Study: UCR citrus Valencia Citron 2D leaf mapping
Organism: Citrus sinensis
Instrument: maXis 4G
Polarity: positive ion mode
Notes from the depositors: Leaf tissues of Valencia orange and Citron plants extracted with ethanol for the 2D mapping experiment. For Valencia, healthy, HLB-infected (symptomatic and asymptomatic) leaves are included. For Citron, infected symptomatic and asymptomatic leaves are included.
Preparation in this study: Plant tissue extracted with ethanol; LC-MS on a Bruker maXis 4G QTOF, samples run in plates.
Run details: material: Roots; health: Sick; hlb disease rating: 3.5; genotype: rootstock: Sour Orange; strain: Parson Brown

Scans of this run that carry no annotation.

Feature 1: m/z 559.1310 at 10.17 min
mz_values <- c(559.1323, 557.3048, 539.2772, 452.2255, 264.0601, 374.0719, 331.2300, 357.0676, 514.0056, 381.1679, 470.0052, 314.8870, 377.6872, 380.9911)
intensity_values <- c(999, 32, 25, 23, 22, 21, 21, 21, 21, 20, 20, 19, 19, 19)

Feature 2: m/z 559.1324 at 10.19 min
mz_values <- c(559.1301, 371.1045, 223.0635, 225.0487, 373.0967, 301.0561, 224.0665, 372.1071, 374.1045, 357.0719, 302.0587, 355.0656, 227.0295, 267.9950)
intensity_values <- c(999, 26, 21, 20, 20, 15, 15, 13, 12, 11, 10, 10, 9, 9)

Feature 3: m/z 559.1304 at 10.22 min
mz_values <- c(559.1292, 373.0976, 225.0492, 223.0678, 374.0966, 299.0611, 357.0657, 371.1011, 355.0659, 372.1035, 301.0569, 287.0158, 313.2090, 209.0275)
intensity_values <- c(999, 30, 21, 18, 18, 16, 15, 11, 11, 9, 8, 7, 7, 7)

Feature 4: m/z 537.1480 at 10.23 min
mz_values <- c(223.0643, 355.0695, 285.0082, 371.1045, 225.0380, 356.0714, 299.0560, 372.1017, 357.0715, 268.9784, 297.0846, 224.0632, 226.0428, 281.0497)
intensity_values <- c(999, 976, 879, 743, 405, 375, 359, 352, 282, 269, 269, 236, 189, 169)

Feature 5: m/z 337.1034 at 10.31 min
mz_values <- c(337.1023, 329.8969, 321.3628, 95.0842, 299.8575, 198.1889, 288.8848, 335.2290, 245.0847, 236.8744, 300.8643, 276.9109, 297.3477, 322.8616)
intensity_values <- c(999, 138, 130, 122, 115, 111, 107, 107, 103, 92, 84, 80, 77, 77)

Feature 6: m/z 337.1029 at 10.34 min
mz_values <- c(337.1034, 331.3838, 212.8561, 310.8491, 241.1891, 195.9408, 198.1740, 306.3763, 327.8705, 193.0828, 288.8587, 195.0572, 215.0621, 289.9986)
intensity_values <- c(999, 154, 137, 137, 132, 120, 111, 111, 111, 107, 107, 102, 94, 90)

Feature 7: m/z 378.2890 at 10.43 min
mz_values <- c(378.2900, 359.2492, 267.2645, 245.1614, 341.3070, 341.2345, 359.3106, 360.2511, 112.0277, 167.0207, 223.0498, 149.0124, 323.1053, 342.3096)
intensity_values <- c(999, 312, 170, 149, 130, 119, 107, 99, 81, 78, 78, 71, 71, 62)

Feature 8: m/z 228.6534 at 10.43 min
mz_values <- c(175.0377, 187.0391, 187.0706, 213.0555, 200.0476, 159.0439, 131.0505, 215.0657, 144.0052, 160.0490, 127.9678, 173.0585, 152.8840, 176.0433)
intensity_values <- c(999, 326, 292, 247, 227, 223, 151, 144, 137, 134, 117, 117, 106, 103)

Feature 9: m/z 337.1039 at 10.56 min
mz_values <- c(337.1012, 229.0905, 309.9180, 200.0420, 335.2173, 275.2411, 203.1852, 317.1781, 189.0526, 200.1906, 243.1098, 284.1112, 328.2210, 308.8421)
intensity_values <- c(999, 118, 105, 99, 96, 89, 86, 80, 73, 73, 70, 64, 64, 57)

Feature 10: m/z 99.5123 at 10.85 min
mz_values <- c(97.0086, 88.0034, 74.9392, 98.0010, 78.9825)
intensity_values <- c(999, 521, 292, 221, 115)

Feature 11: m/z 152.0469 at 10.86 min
mz_values <- c(152.0457, 75.8957, 124.0832, 135.0490, 128.0185, 118.9667, 109.9288, 130.0130, 146.0286, 110.0672, 136.1001)
intensity_values <- c(999, 131, 119, 100, 96, 88, 84, 84, 84, 80, 60)

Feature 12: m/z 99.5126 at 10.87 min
mz_values <- c(97.0112, 88.0056, 92.9481)
intensity_values <- c(999, 346, 282)

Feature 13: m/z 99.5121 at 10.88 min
mz_values <- c(97.0104, 88.0066)
intensity_values <- c(999, 400)

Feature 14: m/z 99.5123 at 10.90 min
mz_values <- c(97.0089, 88.0024, 86.9926, 97.1154, 96.9914, 74.9386)
intensity_values <- c(999, 469, 318, 300, 265, 248)

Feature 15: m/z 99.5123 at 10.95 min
mz_values <- c(88.0039, 97.0132, 74.9378)
intensity_values <- c(999, 710, 229)

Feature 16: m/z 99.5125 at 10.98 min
mz_values <- c(97.0102, 88.0048, 97.0306, 91.0091, 96.0080, 92.9461)
intensity_values <- c(999, 247, 213, 127, 123, 97)

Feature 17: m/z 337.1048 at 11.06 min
mz_values <- c(337.1063, 306.8712, 329.8830, 125.9883, 242.8962, 309.2107, 310.9775, 260.9661, 311.8343, 82.9378, 274.8290, 301.0580, 176.0459, 334.8965)
intensity_values <- c(999, 315, 113, 80, 80, 80, 76, 71, 71, 67, 67, 67, 59, 50)

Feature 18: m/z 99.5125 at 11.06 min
mz_values <- c(97.0093, 79.0005, 88.0085, 88.0900, 97.0273, 89.9507)
intensity_values <- c(999, 427, 290, 248, 248, 154)

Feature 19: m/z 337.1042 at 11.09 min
mz_values <- c(337.1085, 298.3092, 265.8761, 214.8815, 240.2310, 335.2247, 232.8659, 271.1426, 139.0425, 112.1103, 190.9027, 265.1241, 218.8716, 254.8930)
intensity_values <- c(999, 256, 126, 118, 118, 118, 114, 114, 106, 93, 93, 93, 85, 85)

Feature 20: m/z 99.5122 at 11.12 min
mz_values <- c(97.0092, 98.0079, 74.9364, 88.0057)
intensity_values <- c(999, 133, 116, 107)

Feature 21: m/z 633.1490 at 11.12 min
mz_values <- c(633.1510, 373.0987, 223.0619, 357.0716, 225.0421, 225.0712, 372.1097, 447.1359, 374.0917, 301.0509, 375.0970, 371.0938, 297.0937, 207.0260)
intensity_values <- c(999, 59, 48, 40, 39, 28, 26, 26, 22, 21, 20, 20, 19, 18)

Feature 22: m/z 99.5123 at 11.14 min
mz_values <- c(97.0081, 98.0060, 97.0278, 92.9488)
intensity_values <- c(999, 190, 168, 95)

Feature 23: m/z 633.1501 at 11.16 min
mz_values <- c(633.1500, 373.0977, 447.1206, 374.0998, 372.1010, 223.0667, 357.0678, 225.0619, 371.1009, 225.0488, 355.0680, 87.0419, 299.0587, 227.0382)
intensity_values <- c(999, 58, 36, 25, 25, 24, 20, 19, 19, 16, 12, 11, 10, 10)

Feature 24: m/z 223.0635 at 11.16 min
mz_values <- c(200.9707, 155.9789, 82.9460, 137.9678, 196.0820, 156.9246, 156.9820, 139.9861, 177.9538, 213.0541, 80.9465)
intensity_values <- c(999, 454, 232, 222, 212, 202, 192, 172, 172, 161, 141)

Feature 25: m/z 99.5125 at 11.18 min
mz_values <- c(97.0088, 88.0060, 89.0049, 94.9322)
intensity_values <- c(999, 652, 358, 228)

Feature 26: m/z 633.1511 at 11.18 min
mz_values <- c(633.1488, 613.4564, 326.8142, 571.6430, 173.1181, 590.8242, 87.0822, 109.1002, 168.0500, 282.8625, 301.0426, 223.0704, 285.0080, 589.2821)
intensity_values <- c(999, 53, 52, 52, 50, 50, 49, 49, 47, 44, 44, 42, 42, 42)

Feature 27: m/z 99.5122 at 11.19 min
mz_values <- c(97.0094, 88.0061, 98.0046, 97.0758)
intensity_values <- c(999, 167, 111, 51)

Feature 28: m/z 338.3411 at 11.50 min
mz_values <- c(338.3378, 161.1327, 226.8989, 321.3140, 170.1370, 303.3040, 207.2129, 97.0986, 333.8842, 181.1575, 212.2129, 322.3123, 305.8503, 308.9080)
intensity_values <- c(999, 145, 127, 127, 123, 123, 112, 105, 101, 94, 94, 94, 90, 90)

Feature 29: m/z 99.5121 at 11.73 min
mz_values <- c(97.0082, 88.9925, 92.9426)
intensity_values <- c(999, 236, 164)

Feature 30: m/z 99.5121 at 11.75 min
mz_values <- c(97.0098, 88.9991, 88.0257, 96.0041)
intensity_values <- c(999, 237, 230, 201)

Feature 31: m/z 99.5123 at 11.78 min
mz_values <- c(88.0038, 97.0093, 74.9358)
intensity_values <- c(999, 695, 244)

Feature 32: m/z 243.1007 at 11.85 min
mz_values <- c(243.0973, 189.0534, 131.0464, 159.0443, 116.9714, 187.0379, 199.0743, 236.9707, 161.0523, 174.9957, 227.0231, 196.9674, 133.9740, 179.1750)
intensity_values <- c(999, 544, 333, 312, 264, 190, 180, 180, 137, 137, 137, 132, 127, 127)

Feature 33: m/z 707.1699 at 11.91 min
mz_values <- c(707.1683, 374.1013, 184.8871, 355.0700, 373.1030, 299.0644, 371.1035, 284.8124, 224.0615, 704.2145, 223.0581, 359.0349, 430.0833, 447.1271)
intensity_values <- c(999, 64, 44, 44, 35, 33, 33, 32, 32, 30, 28, 26, 23, 23)

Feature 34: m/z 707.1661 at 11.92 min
mz_values <- c(707.1672, 300.0620, 299.0573, 372.0959, 223.0626, 373.0941, 356.0717, 371.1001, 374.1065, 431.0875, 357.0733, 359.0360, 301.0544, 599.7361)
intensity_values <- c(999, 32, 32, 31, 27, 25, 22, 22, 21, 18, 18, 17, 15, 13)

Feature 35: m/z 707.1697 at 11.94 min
mz_values <- c(707.1697, 371.1002, 373.0991, 447.1211, 227.0415, 357.0718, 225.0604, 286.0170, 301.0595, 299.8035, 598.7184, 445.1277, 476.6838, 577.5018)
intensity_values <- c(999, 53, 46, 38, 36, 27, 21, 19, 18, 17, 17, 16, 15, 15)

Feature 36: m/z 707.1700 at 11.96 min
mz_values <- c(707.1698, 422.7177, 577.5493, 373.0969, 195.1541, 284.8080, 403.1090, 577.4527, 243.1739, 431.2705, 704.2319, 591.6254, 697.6355, 227.0348)
intensity_values <- c(999, 146, 135, 124, 120, 117, 117, 109, 102, 102, 102, 98, 98, 91)

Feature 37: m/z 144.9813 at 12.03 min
mz_values <- c(121.9642, 144.9797, 117.9821, 123.9639, 116.9715, 122.9686, 86.0604, 135.9725, 132.9692, 117.9636, 119.9758)
intensity_values <- c(999, 609, 230, 228, 123, 112, 107, 91, 88, 60, 58)

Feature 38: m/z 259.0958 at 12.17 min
mz_values <- c(243.0654, 189.0510, 205.0471, 229.0444, 217.9911, 161.0630, 234.9116, 235.8917, 206.0515, 228.0359, 218.9781, 255.9021, 202.0904, 253.9040)
intensity_values <- c(999, 774, 605, 605, 577, 493, 493, 464, 422, 408, 394, 394, 366, 366)

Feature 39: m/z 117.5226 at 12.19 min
mz_values <- c(116.9708, 117.9603, 116.9544, 117.0624)
intensity_values <- c(999, 716, 195, 115)

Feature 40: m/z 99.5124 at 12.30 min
mz_values <- c(97.0092, 88.0032, 89.9417)
intensity_values <- c(999, 280, 74)

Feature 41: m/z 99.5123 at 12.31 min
mz_values <- c(97.0083, 87.9889, 88.0009, 92.9504)
intensity_values <- c(999, 309, 288, 206)

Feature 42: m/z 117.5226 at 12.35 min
mz_values <- c(108.0213, 94.9444, 76.9338)
intensity_values <- c(999, 617, 529)

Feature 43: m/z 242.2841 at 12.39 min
mz_values <- c(242.2869, 175.0406, 233.9043, 145.0642, 218.0366, 181.0530, 213.0465, 186.0708, 221.0093, 201.0578, 234.9014, 213.8775, 203.1150, 237.0737)
intensity_values <- c(999, 285, 188, 174, 169, 159, 140, 125, 125, 116, 116, 106, 101, 101)

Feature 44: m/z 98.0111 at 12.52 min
mz_values <- c(78.9986)
intensity_values <- c(999)

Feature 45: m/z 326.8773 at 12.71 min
mz_values <- c(261.8939, 279.9048, 90.9753, 284.9092, 243.8800, 262.8953, 281.9137, 251.8978, 245.8869, 263.8907, 280.9125, 233.8996, 210.8820, 228.8794)
intensity_values <- c(999, 661, 506, 478, 258, 253, 249, 211, 202, 192, 192, 183, 164, 160)

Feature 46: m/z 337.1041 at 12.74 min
mz_values <- c(337.1050, 139.9886, 167.9155, 188.0713, 298.0629, 184.9729, 262.8138, 292.8849, 269.0341, 331.8729, 274.9259, 275.9236, 222.7602, 288.8751)
intensity_values <- c(999, 88, 88, 80, 80, 76, 76, 76, 69, 65, 57, 57, 53, 50)

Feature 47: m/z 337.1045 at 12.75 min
mz_values <- c(337.1064, 233.9033, 313.8820, 167.1795, 236.8874, 335.3280, 327.8716, 81.0732, 335.1781, 164.8920, 334.8953, 90.9780, 297.0385)
intensity_values <- c(999, 118, 81, 75, 66, 66, 61, 58, 52, 49, 49, 40, 40)

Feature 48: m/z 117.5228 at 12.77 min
mz_values <- c(115.9650, 94.9443, 98.1135, 76.9338)
intensity_values <- c(999, 904, 856, 761)

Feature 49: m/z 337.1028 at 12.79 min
mz_values <- c(337.1043, 151.0970, 186.0740, 321.3123, 296.3248, 311.8943, 329.8774, 132.9848, 335.2239, 198.9987)
intensity_values <- c(999, 201, 139, 122, 92, 84, 84, 80, 80, 71)

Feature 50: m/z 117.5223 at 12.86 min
mz_values <- c(112.9538, 76.9327, 94.9426)
intensity_values <- c(999, 904, 523)

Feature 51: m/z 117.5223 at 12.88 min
mz_values <- c(94.9378)
intensity_values <- c(999)

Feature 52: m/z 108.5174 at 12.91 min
mz_values <- c(106.0172)
intensity_values <- c(999)

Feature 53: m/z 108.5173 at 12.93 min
mz_values <- c(108.5163, 99.5121, 82.0647)
intensity_values <- c(999, 969, 373)

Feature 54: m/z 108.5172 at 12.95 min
mz_values <- c(99.5150, 108.5161, 97.0124)
intensity_values <- c(999, 826, 568)

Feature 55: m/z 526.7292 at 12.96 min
mz_values <- c(190.9010, 358.8166, 480.7560, 231.9294, 208.9091, 385.7452, 400.8172, 218.9261, 176.9960, 191.9056, 237.1109, 332.1642, 524.8207, 326.9752)
intensity_values <- c(999, 175, 130, 126, 119, 119, 116, 102, 95, 91, 88, 88, 88, 84)

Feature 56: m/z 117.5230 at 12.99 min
mz_values <- c(94.9431, 115.9630, 93.9639)
intensity_values <- c(999, 521, 456)

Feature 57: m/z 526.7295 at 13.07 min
mz_values <- c(190.8992, 191.9066, 324.8050, 456.9847, 83.0248, 501.0790, 184.8877, 345.7657, 390.7757, 115.9556, 282.0844, 208.8980, 482.7029, 252.8751)
intensity_values <- c(999, 244, 180, 180, 171, 166, 146, 146, 146, 136, 136, 127, 127, 122)

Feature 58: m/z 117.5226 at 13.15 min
mz_values <- c(103.9394, 94.9442)
intensity_values <- c(999, 518)

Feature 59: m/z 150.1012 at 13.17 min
mz_values <- c(150.0998, 137.0569, 123.0923, 133.0749, 122.9647, 80.9448)
intensity_values <- c(999, 96, 92, 77, 73, 50)

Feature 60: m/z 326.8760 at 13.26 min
mz_values <- c(90.9758, 261.8939, 158.9639, 284.9093, 243.8808, 279.9046, 233.9004, 280.9125, 190.9759, 256.8883, 116.9729, 192.8728, 251.9139, 284.8130)
intensity_values <- c(999, 831, 466, 298, 270, 247, 243, 188, 184, 168, 153, 153, 153, 149)
